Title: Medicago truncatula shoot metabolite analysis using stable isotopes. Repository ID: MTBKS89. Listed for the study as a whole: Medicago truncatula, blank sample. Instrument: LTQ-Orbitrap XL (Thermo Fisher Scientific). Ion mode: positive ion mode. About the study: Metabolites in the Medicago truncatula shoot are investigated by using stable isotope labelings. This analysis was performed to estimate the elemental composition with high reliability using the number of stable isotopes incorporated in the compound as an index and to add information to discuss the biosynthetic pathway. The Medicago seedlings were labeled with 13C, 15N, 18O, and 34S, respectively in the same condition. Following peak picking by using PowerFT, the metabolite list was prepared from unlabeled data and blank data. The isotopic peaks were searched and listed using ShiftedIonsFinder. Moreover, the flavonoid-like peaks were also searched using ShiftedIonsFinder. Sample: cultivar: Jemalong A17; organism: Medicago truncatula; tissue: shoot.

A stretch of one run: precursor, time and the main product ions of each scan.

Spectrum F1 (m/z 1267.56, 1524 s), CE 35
509.39/21;844.27/22;874.84/20;960.54/38;988.94/13;1075.26/25;1105.01/17;1111.06/17;1121.99/39;1151.75/53;1201.43/34;1204.97/100;1235.35/20;1249.28/21

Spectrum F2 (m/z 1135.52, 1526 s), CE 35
500.22/41;549.32/69;755.14/100;850.74/81;897.33/29;955.94/59;965.16/77;974.49/26;983.76/50;1003.01/69;1031.30/32;1070.61/68;1091.37/29;1103.29/33

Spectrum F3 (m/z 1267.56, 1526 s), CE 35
549.67/28;667.16/81;825.12/48;867.46/45;882.29/51;928.15/36;933.27/32;961.11/54;1019.48/51;1029.42/82;1075.45/100;1223.42/34;1234.48/44;1235.61/42

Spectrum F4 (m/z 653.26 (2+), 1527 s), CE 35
376.22/3;394.08/13;514.31/7;587.24/12;621.30/4;622.23/4;635.21/9;787.25/8;849.27/3;877.23/3;895.30/100;991.46/4;1027.37/33;1173.51/4

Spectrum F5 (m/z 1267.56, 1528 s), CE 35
351.42/34;867.30/54;984.34/47;1028.31/27;1029.42/83;1032.03/25;1134.62/36;1144.93/33;1181.57/32;1204.73/28;1231.13/29;1235.38/55;1248.82/100;1249.55/42

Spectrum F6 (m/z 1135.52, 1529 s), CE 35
702.45/39;722.42/20;835.66/49;842.20/20;842.97/25;887.65/20;897.51/100;918.89/26;927.26/26;1019.21/28;1052.88/38;1073.58/43;1091.73/35;1105.12/71

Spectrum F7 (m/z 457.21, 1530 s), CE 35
133.18/4;191.20/32;209.09/16;403.05/4;421.02/24;437.40/2;439.07/100

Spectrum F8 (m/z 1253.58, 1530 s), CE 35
483.46/48;498.87/49;569.37/50;589.38/55;733.91/83;798.25/40;840.56/51;935.68/39;1077.33/100;1078.41/91;1090.36/69;1108.80/30;1163.99/48;1188.85/92

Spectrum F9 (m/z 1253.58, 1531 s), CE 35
429.32/28;517.41/55;612.93/65;664.93/31;789.24/43;886.75/51;1014.82/100;1027.63/36;1037.44/35;1089.13/42;1092.47/41;1189.39/43;1193.59/76;1218.16/46

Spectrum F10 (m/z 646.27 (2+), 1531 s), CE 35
279.10/5;387.27/23;396.17/4;410.42/4;441.27/7;453.34/4;484.42/5;580.25/12;615.31/10;881.35/100;967.44/4;1012.87/3;1013.52/34;1159.16/3

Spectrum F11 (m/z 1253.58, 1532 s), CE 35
439.29/34;453.55/37;473.22/48;501.06/26;581.20/28;618.97/29;664.82/100;665.54/52;676.41/46;797.01/34;840.62/38;1013.19/33;1014.30/33;1197.38/35

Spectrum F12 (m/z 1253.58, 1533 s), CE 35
389.28/16;554.47/28;581.41/51;583.46/18;693.76/35;844.64/15;972.33/68;974.37/28;1005.76/32;1041.67/51;1083.15/25;1092.26/24;1111.81/36;1236.44/100
